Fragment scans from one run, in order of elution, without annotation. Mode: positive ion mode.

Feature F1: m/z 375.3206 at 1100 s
```text
m/z 107.0528 (I 9)
m/z 109.0765 (I 5)
m/z 125.0166 (I 19)
m/z 135.0716 (I 14)
m/z 142.0354 (I 31)
m/z 153.0533 (I 6)
m/z 155.0171 (I 32)
m/z 170.0214 (I 10)
m/z 171.0118 (I 15)
m/z 172.0627 (I 80)
m/z 173.0674 (I 15)
m/z 188.0374 (I 100)
m/z 216.0841 (I 40)
m/z 217.1057 (I 35)
m/z 261.1414 (I 4)
m/z 284.2866 (I 7)
```

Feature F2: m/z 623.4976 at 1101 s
```text
m/z 183.0958 (I 7)
m/z 283.1008 (I 35)
m/z 341.2582 (I 6)
m/z 429.2892 (I 4)
m/z 443.3211 (I 100)
m/z 467.4417 (I 7)
m/z 477.4197 (I 5)
m/z 487.1712 (I 5)
m/z 491.3888 (I 5)
m/z 505.4712 (I 7)
m/z 538.1279 (I 10)
m/z 538.9376 (I 5)
m/z 564.0626 (I 4)
m/z 567.6016 (I 9)
m/z 587.4583 (I 7)
m/z 605.3224 (I 23)
m/z 623.5020 (I 39)
```

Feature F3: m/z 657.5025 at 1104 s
```text
m/z 209.9804 (I 12)
m/z 263.1588 (I 96)
m/z 271.1213 (I 21)
m/z 297.3054 (I 11)
m/z 316.3385 (I 10)
m/z 329.3022 (I 18)
m/z 370.0595 (I 9)
m/z 378.2663 (I 10)
m/z 403.2642 (I 9)
m/z 417.1025 (I 100)
m/z 455.6677 (I 9)
m/z 467.2325 (I 32)
m/z 490.4226 (I 11)
m/z 496.2339 (I 27)
m/z 519.4261 (I 9)
m/z 527.3013 (I 20)
m/z 529.3711 (I 11)
m/z 531.2183 (I 11)
m/z 572.3269 (I 34)
m/z 580.7870 (I 9)
m/z 596.3217 (I 16)
m/z 598.1689 (I 12)
m/z 599.0971 (I 11)
m/z 612.5736 (I 12)
m/z 625.4513 (I 11)
m/z 626.5921 (I 14)
m/z 639.4528 (I 43)
m/z 640.6642 (I 25)
```

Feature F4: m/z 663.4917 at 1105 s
```text
m/z 194.1049 (I 17)
m/z 220.1503 (I 15)
m/z 222.0661 (I 9)
m/z 224.1666 (I 7)
m/z 236.1440 (I 13)
m/z 250.2375 (I 10)
m/z 266.0966 (I 28)
m/z 296.1760 (I 20)
m/z 318.2767 (I 19)
m/z 320.3286 (I 23)
m/z 334.2642 (I 8)
m/z 336.2461 (I 14)
m/z 364.2087 (I 6)
m/z 366.2336 (I 79)
m/z 368.2277 (I 9)
m/z 474.3991 (I 8)
m/z 491.3735 (I 10)
m/z 492.4709 (I 6)
m/z 504.4269 (I 8)
m/z 563.4303 (I 15)
m/z 578.2281 (I 7)
m/z 602.2434 (I 7)
m/z 605.7339 (I 18)
m/z 607.4138 (I 100)
m/z 619.4236 (I 5)
m/z 620.3834 (I 6)
m/z 645.4581 (I 13)
m/z 646.5839 (I 8)
```

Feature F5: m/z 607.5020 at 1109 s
```text
m/z 166.0304 (I 5)
m/z 182.1622 (I 11)
m/z 224.0687 (I 8)
m/z 265.1827 (I 19)
m/z 266.2552 (I 27)
m/z 275.1816 (I 5)
m/z 280.2927 (I 10)
m/z 292.3585 (I 6)
m/z 294.1068 (I 12)
m/z 328.2578 (I 7)
m/z 340.1163 (I 10)
m/z 369.1390 (I 7)
m/z 430.1118 (I 23)
m/z 435.2894 (I 7)
m/z 477.2142 (I 8)
m/z 483.4754 (I 14)
m/z 489.3847 (I 22)
m/z 521.2411 (I 10)
m/z 547.2396 (I 34)
m/z 551.3198 (I 26)
m/z 561.2910 (I 17)
m/z 565.2988 (I 16)
m/z 572.4807 (I 15)
m/z 588.0468 (I 7)
m/z 589.4439 (I 100)
```

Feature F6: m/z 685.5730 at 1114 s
```text
m/z 172.1024 (I 8)
m/z 198.0870 (I 16)
m/z 199.0871 (I 8)
m/z 228.1259 (I 8)
m/z 256.1715 (I 12)
m/z 270.2251 (I 12)
m/z 276.1945 (I 9)
m/z 278.2943 (I 8)
m/z 280.2593 (I 12)
m/z 281.2636 (I 17)
m/z 294.2599 (I 17)
m/z 295.2185 (I 16)
m/z 296.1429 (I 30)
m/z 298.3001 (I 16)
m/z 341.0393 (I 16)
m/z 341.9916 (I 11)
m/z 355.2302 (I 25)
m/z 356.2057 (I 23)
m/z 371.2868 (I 10)
m/z 372.1585 (I 8)
m/z 428.9913 (I 74)
m/z 430.0275 (I 100)
m/z 587.4893 (I 10)
m/z 609.5252 (I 21)
m/z 626.5748 (I 10)
m/z 627.5439 (I 61)
m/z 667.5022 (I 16)
m/z 668.5253 (I 9)
```

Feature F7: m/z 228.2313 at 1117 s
```text
m/z 71.0783 (I 6)
m/z 86.0733 (I 6)
m/z 88.1090 (I 26)
m/z 116.1255 (I 25)
m/z 126.1565 (I 6)
m/z 168.1932 (I 5)
m/z 174.1406 (I 5)
m/z 186.1489 (I 15)
m/z 193.1266 (I 4)
m/z 210.1487 (I 100)
m/z 211.2701 (I 5)
m/z 212.1404 (I 7)
```

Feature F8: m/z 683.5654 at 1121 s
```text
m/z 172.1089 (I 19)
m/z 193.1390 (I 8)
m/z 198.0365 (I 44)
m/z 210.0639 (I 22)
m/z 211.1167 (I 7)
m/z 212.0503 (I 9)
m/z 228.0465 (I 24)
m/z 242.1494 (I 10)
m/z 256.1324 (I 24)
m/z 263.1452 (I 9)
m/z 269.1280 (I 21)
m/z 276.1507 (I 12)
m/z 277.1357 (I 12)
m/z 280.1772 (I 62)
m/z 286.1281 (I 16)
m/z 292.2011 (I 14)
m/z 293.1579 (I 6)
m/z 294.1566 (I 81)
m/z 296.1770 (I 20)
m/z 328.2289 (I 7)
m/z 354.2287 (I 38)
m/z 355.3508 (I 7)
m/z 369.2384 (I 10)
m/z 386.3378 (I 21)
m/z 606.9678 (I 8)
m/z 607.6105 (I 32)
m/z 624.4047 (I 17)
m/z 625.4709 (I 100)
```

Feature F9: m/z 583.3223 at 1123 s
```text
m/z 155.0102 (I 22)
m/z 167.9797 (I 11)
m/z 184.0728 (I 4)
m/z 341.3037 (I 11)
m/z 437.2033 (I 48)
m/z 498.2559 (I 100)
m/z 523.1148 (I 4)
```

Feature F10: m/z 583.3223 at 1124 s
```text
m/z 341.2388 (I 33)
m/z 498.2489 (I 14)
m/z 565.2976 (I 100)
```

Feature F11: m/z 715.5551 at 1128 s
```text
m/z 209.0423 (I 11)
m/z 226.0691 (I 6)
m/z 362.2542 (I 6)
m/z 378.2105 (I 15)
m/z 418.2676 (I 4)
m/z 574.6592 (I 4)
m/z 630.3484 (I 4)
m/z 657.4246 (I 100)
m/z 697.5249 (I 12)
m/z 698.4580 (I 10)
```

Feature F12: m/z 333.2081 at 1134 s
```text
m/z 109.0863 (I 5)
m/z 136.1050 (I 5)
m/z 170.1458 (I 23)
m/z 173.1953 (I 4)
m/z 193.9106 (I 8)
m/z 205.9768 (I 45)
m/z 207.1690 (I 4)
m/z 221.1613 (I 7)
m/z 235.9626 (I 8)
m/z 247.3025 (I 8)
m/z 250.1091 (I 100)
m/z 251.0782 (I 10)
m/z 269.2757 (I 5)
m/z 280.8312 (I 10)
m/z 304.1633 (I 20)
m/z 305.1529 (I 14)
m/z 315.1733 (I 34)
m/z 316.1971 (I 53)
m/z 317.1340 (I 26)
m/z 318.1042 (I 8)
```

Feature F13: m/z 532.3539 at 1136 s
```text
m/z 131.1619 (I 8)
m/z 202.1254 (I 5)
m/z 207.1447 (I 8)
m/z 294.8764 (I 5)
m/z 302.3027 (I 14)
m/z 313.3670 (I 9)
m/z 351.9735 (I 6)
m/z 375.4633 (I 9)
m/z 378.4518 (I 5)
m/z 391.3752 (I 6)
m/z 409.4358 (I 12)
m/z 415.4315 (I 7)
m/z 418.3510 (I 5)
m/z 431.2327 (I 12)
m/z 431.8852 (I 6)
m/z 440.2759 (I 7)
m/z 474.3118 (I 6)
m/z 476.3011 (I 7)
m/z 483.6707 (I 15)
m/z 485.2864 (I 8)
m/z 487.3025 (I 100)
m/z 499.7023 (I 7)
m/z 501.3852 (I 25)
m/z 504.1589 (I 9)
m/z 511.1279 (I 10)
m/z 513.3548 (I 7)
m/z 515.7012 (I 5)
m/z 523.0065 (I 16)
```

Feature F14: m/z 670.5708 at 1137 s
```text
m/z 249.3077 (I 7)
m/z 347.2131 (I 15)
m/z 375.4620 (I 17)
m/z 417.2790 (I 37)
m/z 420.2050 (I 26)
m/z 421.1057 (I 44)
m/z 461.3998 (I 5)
m/z 498.1977 (I 11)
m/z 556.0494 (I 45)
m/z 559.4586 (I 34)
m/z 585.0110 (I 11)
m/z 589.4779 (I 72)
m/z 608.5458 (I 42)
m/z 611.1854 (I 100)
m/z 622.5124 (I 10)
m/z 624.8914 (I 7)
m/z 626.1351 (I 24)
m/z 662.6588 (I 14)
```

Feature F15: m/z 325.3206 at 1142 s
```text
m/z 99.9966 (I 16)
m/z 125.1193 (I 9)
m/z 147.1949 (I 15)
m/z 172.1516 (I 9)
m/z 212.8343 (I 21)
m/z 216.0116 (I 14)
m/z 225.1114 (I 6)
m/z 236.9682 (I 16)
m/z 247.9621 (I 16)
m/z 251.9903 (I 13)
m/z 253.1306 (I 100)
m/z 254.2611 (I 13)
m/z 267.3204 (I 41)
m/z 269.1346 (I 14)
m/z 281.2091 (I 9)
m/z 283.1298 (I 21)
m/z 293.2964 (I 4)
m/z 307.2581 (I 100)
m/z 308.2965 (I 80)
m/z 309.1966 (I 23)
```

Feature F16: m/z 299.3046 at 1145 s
```text
m/z 109.1031 (I 10)
m/z 153.1766 (I 9)
m/z 154.1984 (I 6)
m/z 199.0942 (I 31)
m/z 227.1531 (I 4)
m/z 239.1402 (I 8)
m/z 240.1722 (I 6)
m/z 247.2694 (I 13)
m/z 251.1263 (I 12)
m/z 253.1685 (I 23)
m/z 258.1503 (I 5)
m/z 263.2590 (I 6)
m/z 264.2616 (I 15)
m/z 265.0425 (I 6)
m/z 281.2817 (I 61)
m/z 282.2545 (I 100)
```

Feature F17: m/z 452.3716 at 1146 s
```text
m/z 157.0621 (I 30)
m/z 161.1024 (I 35)
m/z 177.1189 (I 22)
m/z 189.1800 (I 22)
m/z 193.1671 (I 42)
m/z 207.2067 (I 19)
m/z 227.0406 (I 20)
m/z 241.1806 (I 29)
m/z 253.2117 (I 24)
m/z 254.9566 (I 27)
m/z 267.1850 (I 21)
m/z 269.1120 (I 42)
m/z 273.2300 (I 92)
m/z 281.2392 (I 67)
m/z 283.1570 (I 34)
m/z 291.2382 (I 67)
m/z 295.1467 (I 37)
m/z 297.2027 (I 46)
m/z 307.2437 (I 19)
m/z 309.1633 (I 52)
m/z 311.0017 (I 41)
m/z 323.3015 (I 25)
m/z 324.2114 (I 100)
m/z 389.1806 (I 29)
m/z 393.3065 (I 83)
m/z 407.1909 (I 99)
m/z 434.3908 (I 89)
m/z 435.4249 (I 63)
```

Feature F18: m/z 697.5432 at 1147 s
```text
m/z 171.0125 (I 7)
m/z 243.0196 (I 28)
m/z 323.2901 (I 15)
m/z 367.1021 (I 12)
m/z 385.1247 (I 15)
m/z 399.2105 (I 9)
m/z 400.8660 (I 8)
m/z 413.0609 (I 14)
m/z 458.2314 (I 6)
m/z 480.2976 (I 10)
m/z 575.4819 (I 18)
m/z 577.5361 (I 10)
m/z 599.4865 (I 23)
m/z 600.2941 (I 11)
m/z 603.3896 (I 22)
m/z 604.0918 (I 8)
m/z 614.3367 (I 14)
m/z 634.3376 (I 8)
m/z 637.1786 (I 32)
m/z 638.4133 (I 31)
m/z 639.3185 (I 32)
m/z 641.2408 (I 100)
m/z 642.0068 (I 24)
m/z 654.4590 (I 53)
m/z 665.4764 (I 20)
m/z 680.2579 (I 65)
```

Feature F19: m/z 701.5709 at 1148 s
```text
m/z 95.0854 (I 5)
m/z 109.1010 (I 8)
m/z 128.9529 (I 4)
m/z 155.1060 (I 5)
m/z 199.1226 (I 13)
m/z 205.0523 (I 100)
m/z 206.0733 (I 12)
m/z 207.0805 (I 5)
m/z 233.0834 (I 45)
m/z 234.0913 (I 25)
m/z 246.0679 (I 20)
m/z 259.0991 (I 7)
m/z 263.0940 (I 37)
m/z 267.2067 (I 7)
m/z 304.1101 (I 7)
m/z 306.1239 (I 4)
m/z 358.1674 (I 16)
m/z 370.1536 (I 7)
m/z 371.1848 (I 5)
m/z 376.1786 (I 6)
m/z 387.1810 (I 8)
m/z 388.2154 (I 7)
m/z 389.2006 (I 5)
```

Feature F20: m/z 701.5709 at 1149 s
```text
m/z 234.0852 (I 20)
m/z 252.0900 (I 19)
m/z 302.2561 (I 19)
m/z 310.7593 (I 19)
m/z 376.1232 (I 18)
m/z 404.3018 (I 100)
m/z 405.1084 (I 39)
m/z 406.2692 (I 61)
m/z 417.1812 (I 28)
m/z 421.2037 (I 42)
m/z 443.3638 (I 27)
m/z 445.9917 (I 37)
m/z 451.2733 (I 50)
m/z 547.4092 (I 24)
m/z 570.4643 (I 45)
m/z 601.1802 (I 26)
m/z 603.4120 (I 42)
m/z 615.6133 (I 25)
m/z 616.2898 (I 25)
m/z 621.8543 (I 22)
m/z 641.5710 (I 37)
m/z 643.4623 (I 54)
m/z 654.4848 (I 18)
m/z 658.6637 (I 69)
m/z 671.0497 (I 23)
m/z 679.1655 (I 23)
m/z 683.3445 (I 61)
m/z 684.6808 (I 19)
```

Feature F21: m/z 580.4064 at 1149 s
```text
m/z 184.0730 (I 100)
m/z 273.1795 (I 33)
m/z 439.3057 (I 14)
m/z 525.1787 (I 4)
```

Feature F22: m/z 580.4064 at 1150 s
```text
m/z 135.0133 (I 7)
m/z 151.1253 (I 5)
m/z 183.9904 (I 14)
m/z 265.1936 (I 18)
m/z 273.1714 (I 23)
m/z 313.3432 (I 9)
m/z 329.8341 (I 6)
m/z 352.2596 (I 18)
m/z 368.8437 (I 7)
m/z 436.0180 (I 9)
m/z 437.3135 (I 18)
m/z 439.4395 (I 7)
m/z 452.1778 (I 8)
m/z 484.4716 (I 7)
m/z 519.3474 (I 15)
m/z 520.3062 (I 18)
m/z 521.3658 (I 17)
m/z 522.1746 (I 8)
m/z 525.1218 (I 20)
m/z 531.2569 (I 12)
m/z 539.9918 (I 6)
m/z 547.5271 (I 6)
m/z 549.9933 (I 5)
m/z 552.8869 (I 19)
m/z 561.7429 (I 23)
m/z 562.5143 (I 32)
m/z 563.4064 (I 24)
m/z 580.4025 (I 100)
```

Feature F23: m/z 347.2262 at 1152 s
```text
m/z 170.0462 (I 11)
m/z 206.0288 (I 30)
m/z 264.0992 (I 43)
m/z 330.1519 (I 100)
```

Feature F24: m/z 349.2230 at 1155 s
```text
m/z 144.1411 (I 5)
m/z 170.0781 (I 10)
m/z 208.0859 (I 35)
m/z 266.1720 (I 47)
m/z 331.3359 (I 10)
m/z 332.2563 (I 100)
```

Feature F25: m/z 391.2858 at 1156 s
```text
m/z 95.1018 (I 16)
m/z 113.1525 (I 29)
m/z 137.0325 (I 12)
m/z 157.0645 (I 24)
m/z 169.1561 (I 10)
m/z 175.1230 (I 13)
m/z 179.0097 (I 52)
m/z 187.1259 (I 19)
m/z 193.1549 (I 23)
m/z 194.9583 (I 49)
m/z 197.0810 (I 9)
m/z 237.2914 (I 16)
m/z 277.0508 (I 13)
m/z 279.2274 (I 100)
m/z 286.2447 (I 13)
m/z 292.2315 (I 38)
m/z 303.2184 (I 48)
m/z 327.0308 (I 8)
m/z 331.3800 (I 20)
m/z 345.2604 (I 18)
m/z 347.2857 (I 27)
m/z 348.3999 (I 39)
m/z 363.2027 (I 63)
m/z 373.3142 (I 91)
m/z 374.2238 (I 19)
m/z 375.1736 (I 44)
m/z 384.2249 (I 11)
```

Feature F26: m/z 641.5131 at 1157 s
```text
m/z 142.1216 (I 9)
m/z 156.1039 (I 14)
m/z 247.9807 (I 13)
m/z 259.1323 (I 11)
m/z 280.2262 (I 60)
m/z 296.2497 (I 47)
m/z 298.2598 (I 22)
m/z 310.2802 (I 12)
m/z 366.2929 (I 12)
m/z 435.4326 (I 54)
m/z 467.3367 (I 14)
m/z 470.4048 (I 11)
m/z 485.3610 (I 15)
m/z 502.3484 (I 16)
m/z 517.4097 (I 46)
m/z 540.8860 (I 23)
m/z 549.5988 (I 64)
m/z 555.6003 (I 28)
m/z 584.3083 (I 14)
m/z 594.5628 (I 18)
m/z 605.4974 (I 54)
m/z 622.6408 (I 80)
m/z 623.6930 (I 100)
m/z 624.4725 (I 18)
m/z 628.1418 (I 56)
```

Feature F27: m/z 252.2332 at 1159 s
```text
m/z 97.0259 (I 5)
m/z 123.0893 (I 8)
m/z 137.1267 (I 16)
m/z 139.0817 (I 6)
m/z 154.1028 (I 19)
m/z 170.1085 (I 16)
m/z 176.0319 (I 15)
m/z 177.1142 (I 6)
m/z 182.1632 (I 5)
m/z 190.0703 (I 6)
m/z 192.0386 (I 8)
m/z 194.1964 (I 14)
m/z 206.9724 (I 10)
m/z 208.1034 (I 15)
m/z 210.1171 (I 8)
m/z 216.0933 (I 5)
m/z 217.2657 (I 19)
m/z 224.2750 (I 13)
m/z 225.0386 (I 22)
m/z 234.1146 (I 94)
m/z 235.2062 (I 100)
```

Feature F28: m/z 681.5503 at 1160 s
```text
m/z 292.1766 (I 28)
m/z 310.1542 (I 7)
m/z 344.2899 (I 5)
m/z 622.4338 (I 5)
m/z 623.4577 (I 100)
```

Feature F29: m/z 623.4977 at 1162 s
```text
m/z 195.1354 (I 5)
m/z 282.9619 (I 7)
m/z 292.2254 (I 18)
m/z 296.2640 (I 4)
m/z 310.2419 (I 7)
m/z 328.1062 (I 5)
m/z 357.0568 (I 9)
m/z 381.2644 (I 6)
m/z 443.2254 (I 100)
m/z 443.9357 (I 16)
m/z 467.9525 (I 6)
m/z 477.5551 (I 8)
m/z 567.3698 (I 14)
m/z 587.2754 (I 4)
m/z 605.4081 (I 24)
m/z 618.9612 (I 6)
m/z 623.5053 (I 23)
```

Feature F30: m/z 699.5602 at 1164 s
```text
m/z 276.1594 (I 9)
m/z 288.0945 (I 23)
m/z 361.0670 (I 10)
m/z 417.1737 (I 7)
m/z 433.9865 (I 9)
m/z 448.8809 (I 23)
m/z 471.4564 (I 14)
m/z 499.5652 (I 9)
m/z 507.2697 (I 10)
m/z 523.5468 (I 8)
m/z 524.2786 (I 8)
m/z 544.4619 (I 7)
m/z 564.1013 (I 8)
m/z 570.5355 (I 14)
m/z 579.8373 (I 9)
m/z 596.3202 (I 16)
m/z 601.9633 (I 29)
m/z 614.1795 (I 43)
m/z 622.3720 (I 7)
m/z 623.1318 (I 11)
m/z 625.2092 (I 8)
m/z 629.3018 (I 8)
m/z 639.1406 (I 9)
m/z 641.4164 (I 15)
m/z 654.2864 (I 100)
m/z 667.3248 (I 13)
m/z 681.6224 (I 14)
m/z 697.0214 (I 16)
```

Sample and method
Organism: Mus musculus
Acquired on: LTQ Orbitrap Velos
Study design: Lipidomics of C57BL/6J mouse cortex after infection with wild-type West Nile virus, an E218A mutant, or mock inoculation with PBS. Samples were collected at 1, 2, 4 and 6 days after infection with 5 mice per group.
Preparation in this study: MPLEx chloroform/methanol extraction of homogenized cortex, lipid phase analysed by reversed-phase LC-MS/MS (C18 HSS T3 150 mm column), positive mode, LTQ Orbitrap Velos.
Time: 6 days
Strain: C57BL/6J
Material: brain cortex
Extract: MPLEx chloroform/methanol, lipid phase
Method: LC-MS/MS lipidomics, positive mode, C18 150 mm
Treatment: wild-type West Nile virus
Title: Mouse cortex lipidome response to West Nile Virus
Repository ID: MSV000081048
